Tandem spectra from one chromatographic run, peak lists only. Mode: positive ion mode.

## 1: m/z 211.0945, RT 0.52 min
strong (>30%): 211.096 195.118
medium (5-30%): 201.040 198.068 196.128 176.071 169.141 151.100 149.036 143.050 138.051 137.089 137.054 134.059 133.086 123.043 122.039 105.072

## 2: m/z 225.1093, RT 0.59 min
strong (>30%): 225.111
medium (5-30%): 207.076 198.071 187.033 186.087 186.061 183.056 181.051 181.021 178.081 155.072 154.045 147.094 141.050 126.053 121.010 114.090 101.054

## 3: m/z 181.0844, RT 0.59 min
strong (>30%): 181.084
medium (5-30%): 164.107 163.076 150.038 149.050 148.064 146.060 141.100 139.076 139.050 138.092 138.065 137.059 135.080 126.025 125.064 119.045 91.053

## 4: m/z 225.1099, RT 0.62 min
strong (>30%): 225.111
medium (5-30%): 207.074 206.067 191.030 185.078 178.069 178.019 170.971 165.053 160.993 158.100 154.058 141.094 138.092 129.091 119.085 111.005 108.066

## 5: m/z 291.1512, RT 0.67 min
strong (>30%): 157.081
medium (5-30%): 289.127 257.058 231.125 231.084 230.080 201.095 194.048 185.053 175.095 159.082 158.090 157.105 142.999 130.040 129.063 123.043 101.061

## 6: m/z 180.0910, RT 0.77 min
strong (>30%): 180.090 171.085
medium (5-30%): 170.069 162.080 144.066 143.114 142.057 127.058 118.044 111.048
weak (<5%): 175.894 170.092 167.090 155.026 146.023 140.059 139.083 123.038

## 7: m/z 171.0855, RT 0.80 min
strong (>30%): 171.086
medium (5-30%): 168.075 157.008 155.111 155.062 153.055 153.019 152.104 146.976 143.032 127.052 119.047 119.002 118.046 117.038 109.063 97.098 79.055

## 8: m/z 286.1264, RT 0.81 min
strong (>30%): 206.068
medium (5-30%): 272.821 267.172 256.042 227.073 222.083 217.077 215.095 207.078 191.067 188.087 185.046 180.091 160.065 151.046 132.016 118.047 85.025

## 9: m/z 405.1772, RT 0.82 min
strong (>30%): 263.078 245.071
medium (5-30%): 385.138 359.173 303.083 291.082 289.140 261.059 247.067 243.084 230.064 227.055 217.076 211.085 199.063 193.083 181.057 143.107

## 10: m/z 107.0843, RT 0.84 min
strong (>30%): 107.083
medium (5-30%): 105.070 91.054 88.883
weak (<5%): 105.036 92.044

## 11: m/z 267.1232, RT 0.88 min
strong (>30%): 267.123
medium (5-30%): 251.094 250.147 231.038 228.070 223.113 192.056 186.092 185.099 184.977 183.066 179.120 161.005 143.107 127.052 107.089 105.033 99.947

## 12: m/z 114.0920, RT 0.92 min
strong (>30%): 114.091
medium (5-30%): 100.938 97.065 96.078
